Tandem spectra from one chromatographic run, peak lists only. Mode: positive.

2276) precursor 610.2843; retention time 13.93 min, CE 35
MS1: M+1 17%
minor, below 10%: 236.264; 366.241; 434.165; 578.242; 592.197. moderate, 10-40%: 195.131; 365.217; 368.175; 398.272; 436.197; 449.174; 577.199. major, above 40% of base peak: 397.223; 448.148.

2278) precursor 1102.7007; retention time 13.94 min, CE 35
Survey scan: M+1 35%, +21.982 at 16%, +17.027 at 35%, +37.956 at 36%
minor, below 10%: 485.170; 535.922; 607.560; 893.330; 989.439. moderate, 10-40%: 339.080; 486.196; 647.284; 648.188; 892.275; 1044.343. major, above 40% of base peak: 665.253; 666.198; 1084.451.

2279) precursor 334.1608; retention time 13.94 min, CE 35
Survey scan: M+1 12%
minor, below 10%: 144.088; 229.144; 270.113; 298.043; 324.945. moderate, 10-40%: 189.177. major, above 40% of base peak: 217.066; 316.053.

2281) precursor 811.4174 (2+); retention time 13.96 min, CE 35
minor, below 10%: 727.864. moderate, 10-40%: 666.077; 680.986; 723.000; 788.073; 793.219; 1065.395; 1164.456; 1165.463; 1221.426; 1222.438. major, above 40% of base peak: 680.083; 736.260; 736.952.

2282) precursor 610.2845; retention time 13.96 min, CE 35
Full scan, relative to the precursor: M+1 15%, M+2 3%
minor, below 10%: 174.189; 366.185; 578.228; 592.204. moderate, 10-40%: 195.064; 236.237; 365.214; 368.193; 398.225; 436.092; 449.221; 577.202. major, above 40% of base peak: 397.212; 448.152.

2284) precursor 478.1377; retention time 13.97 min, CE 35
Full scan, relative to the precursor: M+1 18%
minor, below 10%: 145.057; 179.168; 338.300; 338.981; 356.147; 459.202; 460.049; 466.687. moderate, 10-40%: 153.139; 177.093; 284.011; 356.830. major, above 40% of base peak: 195.137; 315.850.

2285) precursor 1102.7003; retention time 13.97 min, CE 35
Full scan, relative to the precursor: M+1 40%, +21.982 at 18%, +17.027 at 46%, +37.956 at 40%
minor, below 10%: 391.323; 487.270; 608.430; 893.541; 989.490. moderate, 10-40%: 485.318; 486.327; 647.301; 648.300; 892.231; 1044.219; 1084.456. major, above 40% of base peak: 665.174; 666.198.

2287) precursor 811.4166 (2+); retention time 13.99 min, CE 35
minor, below 10%: 667.039; 727.931; 788.167; 1065.505; 1164.479; 1166.501; 1221.403. moderate, 10-40%: 666.159; 681.028; 722.776; 1165.541; 1222.443. major, above 40% of base peak: 680.097; 736.844.

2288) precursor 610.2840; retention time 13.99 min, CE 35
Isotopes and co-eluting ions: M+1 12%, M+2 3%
minor, below 10%: 174.220; 236.127; 366.214; 437.139; 578.275. moderate, 10-40%: 195.138; 365.211; 368.195; 398.218; 436.211; 449.143; 577.201. major, above 40% of base peak: 397.242; 448.156.

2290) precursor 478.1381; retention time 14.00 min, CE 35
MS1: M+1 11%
minor, below 10%: 161.201; 179.203; 188.031; 326.159; 338.392; 339.077; 357.299; 459.131. moderate, 10-40%: 153.194; 177.128; 284.085; 459.986. major, above 40% of base peak: 195.160; 315.864.

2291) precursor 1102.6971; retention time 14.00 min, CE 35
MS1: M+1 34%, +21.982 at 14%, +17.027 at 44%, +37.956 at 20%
minor, below 10%: 339.197; 487.346; 608.294; 892.484; 1043.684. moderate, 10-40%: 485.221; 486.232; 607.203; 647.250; 648.320; 1044.461; 1084.433. major, above 40% of base peak: 665.206; 666.232.

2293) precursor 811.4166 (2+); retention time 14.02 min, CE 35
minor, below 10%: 787.771; 1066.417. moderate, 10-40%: 666.053; 679.740; 680.350; 680.979; 722.577; 737.372; 788.522; 1065.369; 1164.455; 1165.482; 1221.445. major, above 40% of base peak: 736.538.

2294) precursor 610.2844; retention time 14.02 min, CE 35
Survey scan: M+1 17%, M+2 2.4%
minor, below 10%: 236.150; 366.238; 437.210; 592.222. moderate, 10-40%: 195.087; 365.170; 368.128; 398.222; 436.099; 449.181; 577.220; 578.254. major, above 40% of base peak: 397.197; 448.193.

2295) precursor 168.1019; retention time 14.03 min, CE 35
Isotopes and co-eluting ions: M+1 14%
major, above 40% of base peak: 151.065.

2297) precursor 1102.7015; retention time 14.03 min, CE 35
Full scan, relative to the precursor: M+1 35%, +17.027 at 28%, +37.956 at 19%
minor, below 10%: 339.083; 608.315; 835.232; 989.359. moderate, 10-40%: 486.411; 607.385; 647.212; 648.293; 892.413; 893.417; 1044.499. major, above 40% of base peak: 665.212; 666.256; 1084.511.

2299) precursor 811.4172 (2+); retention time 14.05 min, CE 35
minor, below 10%: 722.304; 793.121; 1066.496; 1221.462; 1222.490. moderate, 10-40%: 666.120; 680.937; 722.984; 737.474; 788.129; 1164.454; 1165.438. major, above 40% of base peak: 680.074; 736.642.

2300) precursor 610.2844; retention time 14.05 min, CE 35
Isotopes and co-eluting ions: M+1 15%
minor, below 10%: 174.094; 236.158; 366.217; 578.294; 592.300. moderate, 10-40%: 195.097; 365.232; 368.136; 398.205; 436.131; 449.301; 577.221. major, above 40% of base peak: 397.255; 448.204.

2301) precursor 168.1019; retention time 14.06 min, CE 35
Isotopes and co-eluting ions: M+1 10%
major, above 40% of base peak: 151.105.

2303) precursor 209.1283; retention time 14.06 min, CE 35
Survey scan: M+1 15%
moderate, 10-40%: 119.069; 144.858; 149.049; 153.160; 167.096; 168.029; 171.207; 173.086; 180.180; 185.815; 200.920. major, above 40% of base peak: 163.141; 191.171; 199.988.

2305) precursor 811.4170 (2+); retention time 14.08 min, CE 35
minor, below 10%: 788.977; 1065.422; 1066.455; 1221.641. moderate, 10-40%: 666.120; 680.947; 722.615; 737.435; 788.139; 1164.466; 1165.530; 1222.475. major, above 40% of base peak: 680.004; 736.635.

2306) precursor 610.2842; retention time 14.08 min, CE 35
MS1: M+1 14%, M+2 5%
minor, below 10%: 174.146; 236.183; 366.271; 578.193; 591.308. moderate, 10-40%: 195.148; 365.213; 368.185; 398.250; 436.081; 449.181; 577.210. major, above 40% of base peak: 397.223; 448.146.

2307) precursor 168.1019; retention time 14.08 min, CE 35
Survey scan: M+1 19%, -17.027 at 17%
major, above 40% of base peak: 151.073.

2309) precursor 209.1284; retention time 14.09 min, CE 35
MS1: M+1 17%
minor, below 10%: 117.149; 135.071. moderate, 10-40%: 153.176; 167.116; 167.986; 177.191; 179.164; 180.012; 181.169; 192.240. major, above 40% of base peak: 163.073; 189.090; 191.134; 193.080.

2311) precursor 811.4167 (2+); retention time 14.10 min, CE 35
minor, below 10%: 665.830; 793.239; 1065.444; 1221.430; 1222.415. moderate, 10-40%: 666.504; 681.002; 722.928; 737.479; 788.118; 1164.497; 1165.493. major, above 40% of base peak: 680.071; 736.579.

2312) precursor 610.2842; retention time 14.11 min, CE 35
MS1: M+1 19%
minor, below 10%: 174.188; 236.148; 366.174; 578.197; 592.119. moderate, 10-40%: 195.087; 365.175; 368.115; 398.200; 436.121; 449.191; 577.172. major, above 40% of base peak: 397.160; 448.173.

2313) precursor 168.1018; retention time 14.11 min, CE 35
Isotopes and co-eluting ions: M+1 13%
major, above 40% of base peak: 151.112.

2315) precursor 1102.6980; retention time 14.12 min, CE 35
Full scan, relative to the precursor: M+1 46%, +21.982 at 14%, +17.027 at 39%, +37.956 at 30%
minor, below 10%: 504.143; 607.229; 892.420; 1083.921. moderate, 10-40%: 485.341; 486.241; 608.362; 647.265; 648.324; 893.335; 1044.351; 1084.560. major, above 40% of base peak: 665.174; 666.218.

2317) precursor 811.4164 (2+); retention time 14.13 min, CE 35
minor, below 10%: 727.866; 1066.414. moderate, 10-40%: 666.116; 722.595; 788.065; 1065.433; 1164.416; 1165.446; 1221.462; 1222.536. major, above 40% of base peak: 679.780; 680.467; 736.226; 736.969.

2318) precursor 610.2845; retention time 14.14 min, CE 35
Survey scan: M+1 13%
minor, below 10%: 224.202; 236.130; 366.248; 578.286; 592.243. moderate, 10-40%: 195.080; 365.141; 368.127; 398.216; 436.096; 449.200; 577.257. major, above 40% of base peak: 397.213; 448.191.

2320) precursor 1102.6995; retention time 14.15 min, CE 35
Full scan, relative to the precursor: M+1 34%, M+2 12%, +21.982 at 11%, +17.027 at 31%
minor, below 10%: 339.155; 357.192; 504.208; 608.188; 1043.910. moderate, 10-40%: 485.468; 486.319; 607.198; 647.385; 648.263; 1044.548; 1084.442. major, above 40% of base peak: 665.202; 666.313.

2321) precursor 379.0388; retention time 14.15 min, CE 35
major, above 40% of base peak: 309.958; 310.915.

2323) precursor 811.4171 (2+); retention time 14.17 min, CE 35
moderate, 10-40%: 665.751; 666.464; 681.013; 722.814; 788.194; 793.701; 1065.374; 1164.450; 1165.375; 1221.486; 1222.423. major, above 40% of base peak: 680.088; 736.353; 736.995.

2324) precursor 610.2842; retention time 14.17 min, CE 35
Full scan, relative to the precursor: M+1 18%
minor, below 10%: 236.147; 366.206; 368.212; 434.221; 578.219; 592.232. moderate, 10-40%: 195.141; 365.254; 398.232; 436.089; 449.167; 577.179. major, above 40% of base peak: 397.227; 448.144.

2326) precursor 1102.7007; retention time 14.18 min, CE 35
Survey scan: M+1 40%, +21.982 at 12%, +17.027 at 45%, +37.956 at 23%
minor, below 10%: 487.344; 514.302; 637.183. moderate, 10-40%: 485.171; 486.265; 608.152; 647.296; 834.701; 892.425; 1044.235. major, above 40% of base peak: 648.263; 665.165; 666.184; 1084.589.

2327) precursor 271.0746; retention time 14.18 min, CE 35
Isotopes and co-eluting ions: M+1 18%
minor, below 10%: 163.198; 175.127; 176.165; 184.134; 193.031; 209.055; 225.146; 253.090. moderate, 10-40%: 150.079; 219.149. major, above 40% of base peak: 152.071; 227.073; 237.055.

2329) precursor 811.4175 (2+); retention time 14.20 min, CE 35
minor, below 10%: 793.111; 1065.387; 1066.431. moderate, 10-40%: 666.087; 680.807; 722.662; 737.396; 788.095; 1164.504; 1165.483; 1221.508; 1222.539. major, above 40% of base peak: 680.057; 736.579.

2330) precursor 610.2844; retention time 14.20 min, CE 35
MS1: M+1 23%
minor, below 10%: 224.185; 236.199; 366.226; 434.120; 578.240. moderate, 10-40%: 195.138; 365.234; 368.213; 398.319; 436.144; 449.200; 577.182. major, above 40% of base peak: 397.262; 448.200.

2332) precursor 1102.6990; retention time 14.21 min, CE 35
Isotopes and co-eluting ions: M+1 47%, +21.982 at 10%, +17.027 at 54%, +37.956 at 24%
minor, below 10%: 391.382; 607.280; 859.993; 893.338. moderate, 10-40%: 485.324; 486.155; 608.185; 647.422; 648.379; 892.354; 1044.266. major, above 40% of base peak: 665.130; 666.225; 1084.524.

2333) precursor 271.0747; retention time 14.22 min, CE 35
minor, below 10%: 163.152; 175.163; 176.151; 184.150; 193.137; 209.039; 225.028; 253.195. moderate, 10-40%: 150.108; 219.139; 237.037. major, above 40% of base peak: 152.103; 227.166.

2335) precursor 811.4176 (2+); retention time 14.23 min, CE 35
minor, below 10%: 722.315; 793.130; 1221.507; 1222.441. moderate, 10-40%: 665.706; 666.420; 680.899; 723.020; 737.369; 788.087; 1164.426; 1165.417. major, above 40% of base peak: 680.019; 736.542.

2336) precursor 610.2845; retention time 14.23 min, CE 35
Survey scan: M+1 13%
minor, below 10%: 174.180; 236.267; 366.221; 368.158; 578.314; 592.189. moderate, 10-40%: 195.110; 365.227; 398.327; 436.093; 449.203; 577.198. major, above 40% of base peak: 397.216; 448.170.

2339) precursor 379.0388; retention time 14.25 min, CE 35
minor, below 10%: 231.110; 361.067. major, above 40% of base peak: 309.955; 310.935.

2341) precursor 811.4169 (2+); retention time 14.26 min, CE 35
minor, below 10%: 787.790; 793.125; 1065.359; 1222.464. moderate, 10-40%: 666.047; 680.984; 722.668; 737.346; 788.508; 1164.467; 1165.497; 1221.423. major, above 40% of base peak: 680.082; 736.539.

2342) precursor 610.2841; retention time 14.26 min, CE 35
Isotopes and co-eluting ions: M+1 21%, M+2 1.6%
minor, below 10%: 174.200; 366.185; 578.273; 592.298. moderate, 10-40%: 195.213; 236.233; 365.232; 368.154; 398.212; 436.089; 449.159; 577.211. major, above 40% of base peak: 397.206; 448.122.

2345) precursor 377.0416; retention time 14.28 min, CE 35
minor, below 10%: 359.147; 367.692. major, above 40% of base peak: 308.006; 309.028.

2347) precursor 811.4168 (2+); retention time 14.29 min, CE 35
minor, below 10%: 727.710; 793.456; 1065.449; 1221.473; 1222.463. moderate, 10-40%: 666.073; 680.979; 722.609; 737.416; 788.007; 1164.396; 1165.406. major, above 40% of base peak: 680.112; 736.630.

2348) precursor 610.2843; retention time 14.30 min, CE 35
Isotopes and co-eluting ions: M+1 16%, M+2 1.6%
minor, below 10%: 236.154; 366.200; 578.316; 591.281; 592.251. moderate, 10-40%: 195.183; 365.223; 368.151; 398.314; 436.096; 449.248; 577.188. major, above 40% of base peak: 397.219; 448.127.

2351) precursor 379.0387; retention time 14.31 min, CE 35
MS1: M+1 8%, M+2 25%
minor, below 10%: 231.182. major, above 40% of base peak: 310.016; 310.949.

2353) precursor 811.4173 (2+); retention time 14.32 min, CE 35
minor, below 10%: 727.575; 1066.406; 1222.455. moderate, 10-40%: 666.109; 680.968; 722.606; 737.369; 788.075; 1065.415; 1164.421; 1165.430; 1221.464. major, above 40% of base peak: 680.099; 736.573.

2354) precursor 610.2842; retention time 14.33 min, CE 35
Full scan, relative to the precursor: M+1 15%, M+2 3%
minor, below 10%: 174.174; 236.148; 366.238; 434.183; 578.245. moderate, 10-40%: 195.127; 365.235; 368.162; 398.289; 436.176; 449.289; 577.212. major, above 40% of base peak: 397.221; 448.183.

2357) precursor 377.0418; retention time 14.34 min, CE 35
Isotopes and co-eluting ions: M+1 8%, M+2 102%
major, above 40% of base peak: 308.003; 308.999.

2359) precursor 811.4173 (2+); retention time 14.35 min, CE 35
minor, below 10%: 787.748; 793.115; 1222.473. moderate, 10-40%: 666.082; 679.738; 722.588; 737.331; 788.529; 1065.432; 1164.416; 1165.465; 1221.457. major, above 40% of base peak: 680.427; 736.547.

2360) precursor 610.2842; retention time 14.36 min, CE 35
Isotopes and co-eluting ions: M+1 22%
minor, below 10%: 224.224; 236.174; 366.318; 434.208; 578.280. moderate, 10-40%: 195.154; 365.215; 368.231; 398.276; 436.055; 449.147; 577.223. major, above 40% of base peak: 397.262; 448.142.

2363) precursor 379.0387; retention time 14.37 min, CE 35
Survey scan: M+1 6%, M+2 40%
major, above 40% of base peak: 309.965; 310.937.

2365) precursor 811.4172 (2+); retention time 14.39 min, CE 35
minor, below 10%: 788.352; 793.068; 1066.429. moderate, 10-40%: 666.126; 679.818; 722.590; 737.415; 1065.418; 1164.490; 1165.502; 1221.503; 1222.513. major, above 40% of base peak: 680.471; 736.581.

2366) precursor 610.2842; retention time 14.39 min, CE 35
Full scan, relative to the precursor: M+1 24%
minor, below 10%: 174.145; 236.180; 366.276; 578.296; 591.224. moderate, 10-40%: 195.120; 365.225; 368.153; 398.288; 436.067; 449.161; 577.154. major, above 40% of base peak: 397.208; 448.157.

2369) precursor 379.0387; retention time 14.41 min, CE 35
major, above 40% of base peak: 310.001; 310.941.

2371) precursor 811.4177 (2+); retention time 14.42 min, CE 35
minor, below 10%: 666.852; 727.985; 1065.383. moderate, 10-40%: 666.030; 680.920; 722.859; 736.343; 788.445; 1066.364; 1164.524; 1165.477; 1222.558. major, above 40% of base peak: 680.109; 736.959.

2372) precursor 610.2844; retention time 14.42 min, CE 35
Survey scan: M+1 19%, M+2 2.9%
minor, below 10%: 174.099; 236.182; 366.264; 368.200; 369.279; 578.315. moderate, 10-40%: 195.122; 365.245; 398.257; 436.071; 449.221; 577.203. major, above 40% of base peak: 397.217; 448.144.

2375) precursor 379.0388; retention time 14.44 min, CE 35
major, above 40% of base peak: 309.969; 310.926.

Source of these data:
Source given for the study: Spinacia oleracea
Instrument: LTQ-FT (Thermo Fisher Scientific)
Sample: organism: Spinacia oleracea; cultivar: Nihon; treatment: no film; tissue: leaf
Accession: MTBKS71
